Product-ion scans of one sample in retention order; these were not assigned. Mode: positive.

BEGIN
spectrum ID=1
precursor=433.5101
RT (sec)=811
MZ	Abund
193.147	362
197.084	254
252.053	210
269.178	664
372.334	189
412.284	739
413.719	232
414.351	999
415.367	407
416.269	501
END

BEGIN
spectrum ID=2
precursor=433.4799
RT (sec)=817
MZ	Abund
213.128	332
325.930	237
375.132	327
387.254	507
397.055	300
413.977	356
414.357	999
415.197	737
418.134	660
419.060	270
END

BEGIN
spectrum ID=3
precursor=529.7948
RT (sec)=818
MZ	Abund
251.072	321
323.170	245
420.198	225
422.244	247
477.193	211
495.270	881
510.163	545
511.255	586
512.306	451
513.413	999
END

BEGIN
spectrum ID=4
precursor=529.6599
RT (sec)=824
MZ	Abund
271.289	384
272.286	310
375.314	206
459.227	224
477.282	221
483.312	210
495.329	436
511.283	615
512.295	999
513.290	896
END

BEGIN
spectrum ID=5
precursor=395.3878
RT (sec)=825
MZ	Abund
251.169	161
269.191	358
293.209	258
294.220	114
307.207	168
311.207	999
312.246	166
325.279	176
377.279	643
378.268	206
END

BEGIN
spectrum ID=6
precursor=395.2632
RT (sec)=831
MZ	Abund
173.111	156
251.157	210
253.202	556
268.174	352
269.176	349
293.207	192
307.250	147
311.160	537
376.244	152
377.289	999
END

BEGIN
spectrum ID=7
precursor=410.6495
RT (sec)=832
MZ	Abund
189.041	157
267.123	93
269.164	93
283.182	160
284.105	90
285.151	999
286.173	218
325.117	93
339.191	259
340.182	110
END

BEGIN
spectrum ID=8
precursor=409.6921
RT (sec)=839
MZ	Abund
189.130	321
269.131	340
283.148	999
285.076	939
295.177	484
297.134	380
339.180	639
363.298	624
391.295	857
392.257	370
END

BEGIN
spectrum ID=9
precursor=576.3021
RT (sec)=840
MZ	Abund
233.102	999
251.085	531
447.264	237
495.318	134
511.270	134
513.336	243
531.237	421
556.236	171
559.228	249
574.383	317
END

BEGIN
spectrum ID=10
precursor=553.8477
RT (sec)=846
MZ	Abund
273.045	999
274.070	98
291.047	119
507.284	175
508.289	55
509.241	46
534.282	44
535.404	89
536.244	60
537.248	49
END

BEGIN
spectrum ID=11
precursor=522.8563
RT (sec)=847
MZ	Abund
270.319	777
271.314	146
298.356	999
299.350	231
END

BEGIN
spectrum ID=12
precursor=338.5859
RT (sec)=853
MZ	Abund
111.111	72
149.165	87
163.175	67
191.112	92
247.178	95
254.249	66
303.304	721
304.339	173
321.279	999
322.312	260
END

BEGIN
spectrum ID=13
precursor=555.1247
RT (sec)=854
MZ	Abund
237.096	72
273.051	999
274.023	125
298.280	54
313.015	60
334.209	54
371.127	86
538.269	104
539.271	134
553.247	66
END

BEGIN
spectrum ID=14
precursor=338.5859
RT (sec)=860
MZ	Abund
135.155	111
149.144	84
163.188	91
177.181	65
233.209	62
247.247	54
303.307	785
304.292	133
321.287	999
322.336	201
END

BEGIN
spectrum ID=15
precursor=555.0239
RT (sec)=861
MZ	Abund
273.127	451
274.068	123
298.293	999
299.294	281
300.310	201
313.239	169
536.494	115
550.588	326
552.623	115
553.297	146
END

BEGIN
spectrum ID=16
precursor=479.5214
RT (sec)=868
MZ	Abund
197.109	999
209.088	195
239.094	615
242.146	136
435.298	318
458.776	155
460.303	133
461.323	432
462.235	152
463.349	265
END

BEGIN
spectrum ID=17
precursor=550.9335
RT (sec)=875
MZ	Abund
233.105	116
251.065	127
298.373	999
299.353	214
491.340	61
531.390	89
532.286	50
533.137	44
535.333	215
END

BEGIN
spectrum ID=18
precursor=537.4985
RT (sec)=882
MZ	Abund
197.092	174
213.062	76
239.192	42
255.120	999
256.137	111
491.368	306
492.385	88
END

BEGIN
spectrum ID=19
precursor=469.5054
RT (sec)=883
MZ	Abund
283.175	730
327.122	511
362.898	436
385.209	524
393.123	456
406.210	570
451.025	548
451.313	695
452.346	999
453.266	816
END

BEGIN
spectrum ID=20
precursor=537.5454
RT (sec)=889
MZ	Abund
197.081	106
213.126	60
233.073	56
255.126	999
256.160	108
392.125	54
479.320	61
491.291	139
497.237	332
535.270	51
END

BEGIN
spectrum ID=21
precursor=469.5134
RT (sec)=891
MZ	Abund
283.166	630
328.270	177
339.143	265
368.303	235
409.340	229
427.228	169
450.904	201
451.332	766
452.262	310
467.387	999
END

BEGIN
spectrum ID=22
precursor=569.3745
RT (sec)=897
MZ	Abund
255.178	233
271.147	196
312.319	156
313.174	999
314.241	93
371.166	101
553.253	51
567.338	62
END

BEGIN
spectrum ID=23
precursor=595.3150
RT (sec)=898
MZ	Abund
255.112	235
271.154	124
313.170	999
314.164	121
593.387	151
END

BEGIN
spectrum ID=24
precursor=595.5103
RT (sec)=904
MZ	Abund
213.061	41
255.128	261
256.166	43
271.118	133
313.150	999
314.174	145
593.414	189
END

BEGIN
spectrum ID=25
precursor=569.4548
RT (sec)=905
MZ	Abund
283.143	195
312.252	509
313.154	999
327.143	281
371.147	970
535.278	330
550.169	207
553.093	218
553.291	207
567.342	201
END

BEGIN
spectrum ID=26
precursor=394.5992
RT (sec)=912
MZ	Abund
134.133	999
135.111	54
282.145	62
308.259	50
322.255	327
323.277	457
324.263	110
END

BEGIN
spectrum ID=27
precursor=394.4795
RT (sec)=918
MZ	Abund
134.124	163
199.100	60
211.112	73
251.160	76
267.194	230
268.168	999
269.157	364
309.182	67
323.205	118
335.270	126
END

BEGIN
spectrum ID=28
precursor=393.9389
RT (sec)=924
MZ	Abund
134.122	489
199.090	91
267.103	180
268.142	999
269.185	299
322.221	206
323.218	228
324.221	111
335.210	134
336.221	163
END

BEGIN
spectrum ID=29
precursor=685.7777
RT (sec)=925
MZ	Abund
387.178	585
429.144	555
566.303	503
612.242	514
640.272	758
640.429	848
641.302	489
657.834	604
669.258	999
683.349	579
END

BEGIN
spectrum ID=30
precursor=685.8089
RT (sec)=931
MZ	Abund
429.238	999
430.100	270
515.307	260
611.337	269
612.363	254
640.253	847
649.273	253
668.227	259
683.305	834
683.521	341
END

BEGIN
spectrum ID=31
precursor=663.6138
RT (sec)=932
MZ	Abund
495.267	171
496.264	68
551.295	632
552.240	271
607.289	999
608.251	509
609.253	49
661.389	56
END

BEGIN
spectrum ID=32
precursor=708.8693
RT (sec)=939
MZ	Abund
429.272	81
607.315	256
608.312	104
663.418	999
664.330	469
665.395	43
END

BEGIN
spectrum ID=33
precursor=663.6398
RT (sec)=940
MZ	Abund
489.341	47
495.234	129
496.196	52
549.221	81
550.227	40
551.248	667
552.245	278
607.313	999
608.292	415
661.398	159
END

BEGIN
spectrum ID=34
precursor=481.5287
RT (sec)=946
MZ	Abund
283.171	58
325.213	136
326.256	46
355.183	999
356.186	252
END

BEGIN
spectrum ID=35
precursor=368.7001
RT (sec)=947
MZ	Abund
124.053	45
199.085	45
268.169	99
281.022	56
298.241	58
312.263	117
313.280	50
324.286	999
325.239	157
325.401	62
END

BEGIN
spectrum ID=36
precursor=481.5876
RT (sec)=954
MZ	Abund
239.118	308
272.270	172
283.143	792
325.204	187
355.197	999
356.235	189
435.342	343
437.212	162
463.368	179
465.263	839
END

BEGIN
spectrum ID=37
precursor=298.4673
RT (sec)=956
MZ	Abund
141.986	282
180.079	368
184.962	266
235.201	320
250.178	557
253.061	417
255.171	464
279.189	709
279.739	421
280.016	999
END

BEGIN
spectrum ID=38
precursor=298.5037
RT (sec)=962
MZ	Abund
172.897	294
180.155	250
234.115	333
235.050	529
252.989	791
263.227	725
263.897	420
268.243	330
279.250	243
280.032	999
END

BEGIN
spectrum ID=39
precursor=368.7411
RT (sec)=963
MZ	Abund
173.063	60
301.178	57
324.355	999
350.219	113
END

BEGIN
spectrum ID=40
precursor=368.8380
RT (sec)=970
MZ	Abund
154.987	51
283.053	41
313.307	51
324.326	999
325.361	119
349.295	56
351.805	56
END

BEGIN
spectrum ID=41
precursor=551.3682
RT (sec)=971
MZ	Abund
298.360	999
299.363	183
343.188	146
412.112	198
425.152	131
465.125	149
509.408	207
533.210	129
534.270	128
549.297	265
END

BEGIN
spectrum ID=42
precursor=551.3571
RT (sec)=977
MZ	Abund
295.141	90
298.330	999
299.243	213
343.270	70
349.146	71
465.131	110
507.239	93
531.214	74
533.274	76
549.420	148
END

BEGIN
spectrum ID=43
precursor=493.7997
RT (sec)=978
MZ	Abund
269.102	159
381.245	999
382.245	226
END

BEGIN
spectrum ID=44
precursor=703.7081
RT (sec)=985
MZ	Abund
263.105	226
419.152	554
420.165	136
503.260	138
569.327	999
570.339	253
577.273	102
635.310	121
693.669	87
701.420	209
END

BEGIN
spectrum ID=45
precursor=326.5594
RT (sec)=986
MZ	Abund
158.987	44
186.215	999
187.197	141
281.208	54
END

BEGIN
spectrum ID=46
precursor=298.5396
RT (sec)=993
MZ	Abund
180.091	699
187.034	174
222.085	253
234.289	282
235.092	173
253.224	255
270.249	197
279.087	494
279.779	346
280.138	999
END

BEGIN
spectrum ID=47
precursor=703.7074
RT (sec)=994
MZ	Abund
350.124	766
351.189	547
419.234	995
503.253	956
569.295	582
577.217	999
658.360	681
659.485	885
684.499	648
701.428	613
END

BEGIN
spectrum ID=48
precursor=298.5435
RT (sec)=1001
MZ	Abund
169.147	242
180.006	496
181.022	232
182.017	192
219.147	579
227.241	246
243.053	299
243.928	246
268.178	222
280.042	999
END

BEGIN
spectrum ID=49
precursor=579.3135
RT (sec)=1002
MZ	Abund
265.221	46
325.097	66
331.211	52
507.134	69
509.283	52
535.377	130
561.272	70
562.341	70
575.350	102
577.395	999
END

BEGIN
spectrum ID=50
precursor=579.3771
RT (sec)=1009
MZ	Abund
243.104	119
296.247	103
297.180	244
331.138	116
469.116	104
534.285	122
535.200	103
560.460	142
562.317	141
577.379	999
END

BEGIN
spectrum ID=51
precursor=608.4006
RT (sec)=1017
MZ	Abund
227.200	170
355.001	808
461.304	137
462.188	146
463.258	155
551.311	137
563.242	115
591.268	156
592.264	119
606.328	999
END

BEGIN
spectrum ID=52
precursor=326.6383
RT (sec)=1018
MZ	Abund
186.223	999
187.243	168
END

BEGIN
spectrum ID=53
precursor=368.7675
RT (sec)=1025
MZ	Abund
311.155	46
324.315	999
325.350	145
350.285	45
END

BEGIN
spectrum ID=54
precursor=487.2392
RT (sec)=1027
MZ	Abund
305.130	879
415.097	160
427.301	149
429.322	256
441.188	246
442.310	144
469.285	298
470.265	195
471.230	244
485.327	999
END

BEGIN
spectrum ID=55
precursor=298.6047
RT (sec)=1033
MZ	Abund
180.004	229
186.049	194
213.209	261
225.103	204
242.109	440
253.037	566
278.147	174
279.190	227
279.934	999
289.034	217
END

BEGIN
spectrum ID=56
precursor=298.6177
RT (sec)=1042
MZ	Abund
116.141	273
129.116	189
180.083	365
253.131	477
279.726	494
279.933	999
280.090	732
281.117	298
284.085	241
289.993	216
END

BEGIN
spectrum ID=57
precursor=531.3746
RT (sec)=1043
MZ	Abund
349.134	508
389.265	196
473.337	268
485.355	231
487.251	428
513.280	297
514.273	194
515.257	859
516.254	236
529.328	999
END

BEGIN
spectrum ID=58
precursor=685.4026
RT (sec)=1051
MZ	Abund
268.958	51
355.025	279
356.002	67
357.018	54
429.017	999
430.006	405
430.988	201
666.581	203
667.534	108
683.314	86
END

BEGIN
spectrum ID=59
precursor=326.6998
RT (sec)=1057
MZ	Abund
186.224	999
218.053	51
232.879	117
237.100	44
239.182	45
240.836	53
278.927	75
282.898	44
301.829	50
325.010	61
END

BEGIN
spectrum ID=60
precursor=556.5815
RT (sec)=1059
MZ	Abund
295.230	88
528.260	435
529.215	179
534.715	79
539.250	240
547.150	999
547.663	976
548.161	714
548.664	320
549.126	79
END

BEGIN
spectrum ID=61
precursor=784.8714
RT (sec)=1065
MZ	Abund
487.189	991
502.227	651
504.278	702
523.303	604
759.957	568
763.421	655
767.398	589
773.664	999
779.329	907
780.430	684
END

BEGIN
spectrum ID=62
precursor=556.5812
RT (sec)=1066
MZ	Abund
528.239	423
529.244	194
534.658	99
536.675	109
538.653	143
539.296	123
547.164	999
547.651	602
548.149	638
548.632	344
END

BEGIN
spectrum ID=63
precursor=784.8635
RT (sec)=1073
MZ	Abund
504.295	613
729.225	760
737.594	975
742.128	677
752.493	684
760.163	571
760.754	901
764.719	587
766.584	779
781.518	999
END

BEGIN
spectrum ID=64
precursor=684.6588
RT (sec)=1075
MZ	Abund
355.045	55
429.016	434
430.021	158
431.000	92
648.616	81
666.627	999
667.642	546
END

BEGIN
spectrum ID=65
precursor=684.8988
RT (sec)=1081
MZ	Abund
355.007	88
356.023	71
429.050	412
430.032	206
431.013	87
648.587	78
662.190	78
666.622	999
667.604	442
668.626	227
END

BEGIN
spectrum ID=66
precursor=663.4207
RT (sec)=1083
MZ	Abund
337.088	59
495.200	122
543.276	79
549.292	124
550.224	99
551.232	613
552.276	225
607.307	999
608.268	262
644.611	73
END

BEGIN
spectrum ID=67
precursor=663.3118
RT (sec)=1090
MZ	Abund
336.201	85
495.225	150
543.344	232
544.260	114
551.257	761
552.257	298
607.290	999
608.243	338
647.249	95
661.395	89
END

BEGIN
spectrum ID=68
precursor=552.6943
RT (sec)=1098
MZ	Abund
359.904	127
361.860	999
490.857	155
491.722	119
492.390	109
492.655	119
494.321	140
523.353	153
523.613	106
552.694	307
END

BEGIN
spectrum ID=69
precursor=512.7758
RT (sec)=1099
MZ	Abund
471.669	742
485.662	999
486.489	638
488.100	577
489.652	754
491.114	582
491.694	750
493.222	720
497.185	620
504.974	644
END

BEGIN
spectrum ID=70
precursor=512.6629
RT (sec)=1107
MZ	Abund
484.726	866
485.132	653
487.119	576
491.789	739
492.266	999
492.880	643
493.235	646
493.659	833
495.236	561
505.291	580
END

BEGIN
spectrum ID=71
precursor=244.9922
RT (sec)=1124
MZ	Abund
120.038	132
172.979	999
173.966	91
186.967	71
201.106	90
214.925	63
217.037	141
221.741	71
225.030	69
233.928	42
END

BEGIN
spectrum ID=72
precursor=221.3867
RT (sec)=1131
MZ	Abund
111.069	882
122.131	999
165.053	493
174.949	821
176.875	772
178.053	586
179.024	422
196.941	599
201.982	563
202.897	430
END

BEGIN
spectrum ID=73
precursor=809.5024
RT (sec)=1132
MZ	Abund
710.623	556
717.679	536
725.804	459
748.973	999
749.384	523
762.394	706
763.831	744
769.584	554
786.272	460
791.650	452
END

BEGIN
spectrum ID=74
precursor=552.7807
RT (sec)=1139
MZ	Abund
361.878	999
362.869	80
475.756	111
491.794	106
492.069	115
493.406	166
493.573	92
494.976	100
523.239	128
523.787	167
END

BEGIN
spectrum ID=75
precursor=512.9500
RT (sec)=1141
MZ	Abund
455.244	712
485.086	761
486.025	999
486.707	613
487.994	600
488.977	879
490.675	846
493.368	596
494.574	610
504.831	670
END

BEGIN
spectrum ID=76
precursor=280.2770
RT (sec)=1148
MZ	Abund
153.025	106
180.065	999
181.148	139
182.045	123
185.111	44
236.860	54
245.156	47
249.005	49
263.211	75
END

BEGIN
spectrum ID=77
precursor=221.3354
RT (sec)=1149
MZ	Abund
110.997	62
122.074	50
153.052	153
165.076	999
176.022	156
193.053	564
203.926	520
205.054	379
214.116	331
END

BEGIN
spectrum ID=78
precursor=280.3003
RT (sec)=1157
MZ	Abund
153.028	139
179.074	41
180.026	999
181.027	78
182.057	181
220.072	51
252.128	81
263.216	54
END

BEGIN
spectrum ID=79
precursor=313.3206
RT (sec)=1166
MZ	Abund
109.131	526
111.136	529
149.023	463
159.173	499
204.959	448
227.139	556
267.223	999
268.100	456
290.960	474
301.709	480
END

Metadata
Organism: Fungi
Acquired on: amaZon X
Preparation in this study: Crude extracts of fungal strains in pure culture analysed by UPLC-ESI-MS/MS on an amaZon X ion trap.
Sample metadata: method: UPLC-ESI-MS/MS, amaZon X; material: crude extract of pure fungal culture; setting: root endosphere isolate
Study: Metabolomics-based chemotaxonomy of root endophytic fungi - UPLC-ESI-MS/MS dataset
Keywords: Endophytes, Fungi
Accession: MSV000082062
